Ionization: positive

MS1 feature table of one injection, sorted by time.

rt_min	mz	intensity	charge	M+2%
16.36	273.168	3.6e1	-	-
16.36	623.635	3.5e1	-	-
16.36	718.715	2.8e1	-	-
16.36	112.084	1.9e1	-	-
16.36	217.108	1.8e1	-	-
16.36	514.540	1.5e1	-	-
16.37	602.566	5.7e1	-	-
16.37	588.542	4.7e1	-	-
16.37	413.269	4.3e1	-	-
16.37	639.649	3.5e1	-	-
16.37	129.985	2.6e1	-	-
16.37	698.646	2.3e1	-	-
16.37	561.510	2.3e1	-	-
16.37	599.522	2.1e1	-	-
16.37	401.938	1.5e1	-	-
16.37	171.149	1.3e1	-	-
16.38	610.628	4.9e1	-	-
16.38	637.630	3.8e1	-	-
16.38	649.645	3.2e1	-	-
16.38	338.344	2.4e1	-	-
16.38	703.676	2.1e1	-	-
16.38	792.543	1.7e1	-	-
16.38	782.555	1.4e1	-	-
16.38	519.455	1.3e1	-	-
16.38	136.018	1.2e1	-	-
16.39	548.512	4.5e1	-	-
16.39	617.573	3.8e1	-	-
16.39	663.642	3.3e1	-	-
16.39	547.496	2.3e1	-	-
16.40	593.577	5.2e1	-	-
16.40	534.501	3.9e1	-	-
16.40	625.644	3.7e1	-	-
16.40	631.577	3.2e1	-	-
16.40	542.562	2.7e1	-	-
16.40	598.526	2.5e1	-	-
16.40	653.653	1.9e1	-	-
16.41	553.554	3.8e1	-	-
16.41	670.632	3.4e1	-	-
16.41	707.697	2.3e1	-	-
16.41	621.432	2.2e1	-	-
16.41	622.424	1.8e1	-	-
16.41	397.291	1.8e1	-	-
16.41	149.023	1.2e1	-	-
16.41	690.678	3.6e1	-	-
16.41	584.593	2.7e1	-	-
16.41	535.496	2.1e1	-	-
16.41	485.358	2.0e1	-	-
16.41	611.640	1.8e1	-	-
16.41	742.718	1.7e1	-	-
16.42	650.658	5.7e1	-	-
16.42	554.563	5.1e1	-	-
16.42	660.636	4.8e1	-	-
16.42	730.727	2.6e1	-	-
16.42	731.708	2.2e1	-	-
16.42	401.940	1.6e1	-	-
16.43	791.522	4.8e1	-	-
16.43	605.570	3.8e1	-	-
16.43	304.975	1.9e1	-	-
16.43	182.961	1.3e1	-	-
16.43	545.495	1.1e1	-	-
16.44	508.474	3.1e1	-	-
16.44	512.522	2.9e1	-	-
16.44	583.595	2.9e1	-	-
16.44	559.369	1.3e1	-	-
16.45	562.522	4.7e1	-	-
16.45	510.496	3.8e1	-	-
16.45	688.671	3.5e1	-	-
16.45	626.636	3.4e1	-	-
16.45	579.564	3.3e1	-	-
16.45	675.641	2.8e1	-	-
16.45	496.482	2.3e1	-	-
16.45	184.989	2.2e1	-	-
16.45	696.662	2.2e1	-	-
16.45	786.575	2.1e1	-	-
16.45	837.589	1.8e1	-	-
16.45	514.533	1.5e1	-	-
16.46	632.606	6.1e1	-	-
16.46	565.547	3.4e1	-	-
16.46	539.533	3.0e1	-	-
16.46	399.304	2.5e1	-	-
16.46	673.637	2.4e1	-	-
16.46	573.504	2.4e1	-	-
16.46	541.550	2.1e1	-	-
16.46	558.502	1.9e1	-	-
16.46	506.460	1.7e1	-	-
16.46	596.605	5.6e1	-	-
16.46	616.571	5.4e1	-	-
16.46	672.646	4.1e1	-	-
16.46	574.529	3.9e1	-	-
16.46	661.633	3.6e1	-	-
16.46	647.623	3.6e1	-	-
16.46	601.538	3.1e1	-	-
16.46	522.508	3.0e1	-	-
16.46	600.549	2.7e1	-	-
16.46	139.988	2.2e1	-	-
16.46	338.338	1.8e1	-	-
16.46	480.450	1.5e1	-	-
16.46	105.954	1.4e1	-	-
16.46	509.485	1.4e1	-	-
16.47	576.541	5.5e1	-	-
16.47	646.619	5.4e1	-	-
16.47	602.554	4.6e1	-	-
16.47	631.585	3.7e1	-	-
16.47	658.608	3.7e1	-	-
16.47	792.525	3.3e1	-	-
16.47	659.625	3.1e1	-	-
16.47	469.925	1.7e1	-	-
16.47	756.541	1.7e1	-	-
16.47	532.480	1.6e1	-	-
16.48	660.637	5.2e1	-	-
16.48	226.954	4.8e1	-	-
16.48	441.302	3.9e1	-	-
16.48	657.602	3.0e1	-	-
16.48	186.150	1.9e1	-	-
16.48	170.094	1.5e1	-	-
16.49	552.544	5.6e1	-	-
16.49	579.557	5.0e1	-	-
16.49	605.583	4.3e1	-	-
16.49	215.126	2.7e1	-	-
16.49	716.693	2.5e1	-	-
16.49	556.573	2.3e1	-	-
16.49	355.281	2.0e1	-	-
16.49	572.510	2.0e1	-	-
16.50	678.672	4.1e1	-	-
16.50	623.632	3.5e1	-	-
16.50	702.686	3.1e1	-	-
16.50	537.511	2.9e1	-	-
16.50	301.149	1.9e1	-	-
16.50	103.958	1.8e1	-	-
16.51	589.540	3.2e1	-	-
16.51	443.336	2.9e1	-	-
16.51	546.503	2.7e1	-	-
16.51	586.533	2.4e1	-	-
16.51	749.527	2.2e1	-	-
16.51	519.446	1.8e1	-	-
16.52	536.515	4.4e1	-	-
16.52	676.671	4.3e1	-	-
16.52	813.511	4.3e1	-	-
16.52	413.274	3.5e1	-	-
16.52	717.666	2.3e1	-	-
16.52	571.596	1.4e1	-	-
16.52	607.588	4.7e1	-	-
16.52	690.676	3.4e1	-	-
16.52	680.694	2.9e1	-	-
16.52	732.714	2.3e1	-	-
16.52	494.464	2.2e1	-	-
16.52	484.490	1.6e1	-	-
16.52	713.695	1.3e1	-	-
16.53	602.564	5.2e1	-	-
16.53	595.586	4.6e1	-	-
16.53	619.584	3.8e1	-	-
16.53	522.495	3.6e1	-	-
16.53	625.621	2.6e1	-	-
16.53	643.586	2.5e1	-	-
16.53	657.610	2.1e1	-	-
16.53	541.542	2.0e1	-	-
16.53	738.688	1.7e1	-	-
16.53	259.153	1.2e1	-	-
16.54	638.655	4.8e1	-	-
16.54	644.613	4.1e1	-	-
16.54	512.509	3.4e1	-	-
16.54	583.585	2.4e1	-	-
16.54	549.509	2.4e1	-	-
16.54	721.576	1.8e1	-	-
16.54	720.726	1.8e1	-	-
16.54	521.481	1.6e1	-	-
16.54	1199.747	1.4e1	-	-
16.55	226.954	5.0e1	-	-
16.55	593.572	4.5e1	-	-
16.55	651.664	3.5e1	-	-
16.55	542.556	2.2e1	-	-
16.55	710.682	2.2e1	-	-
16.55	136.023	1.7e1	-	-
16.56	650.645	5.7e1	-	-
16.56	633.605	3.9e1	-	-
16.56	666.684	3.8e1	-	-
16.56	649.626	3.7e1	-	-
16.56	574.541	3.2e1	-	-
16.56	663.657	2.8e1	-	-
16.56	728.693	2.2e1	-	-
16.56	587.536	2.2e1	-	-
16.56	304.970	2.1e1	-	-
16.56	559.489	2.1e1	-	-
16.56	726.672	2.0e1	-	-
16.56	528.542	1.7e1	-	-
16.56	485.358	1.6e1	-	-
16.57	644.605	5.0e1	-	-
16.57	526.530	3.9e1	-	-
16.57	614.559	3.4e1	-	-
16.57	584.607	2.8e1	-	-
16.57	677.656	2.7e1	-	-
16.57	814.518	1.8e1	-	-
16.57	675.539	1.6e1	-	-
16.57	430.907	2.3e1	-	-
16.57	173.081	1.2e1	-	-
16.57	541.440	1.2e1	-	-
16.58	582.593	5.7e1	-	-
16.58	632.606	5.7e1	-	-
16.58	648.638	5.5e1	-	-
16.58	674.657	4.2e1	-	-
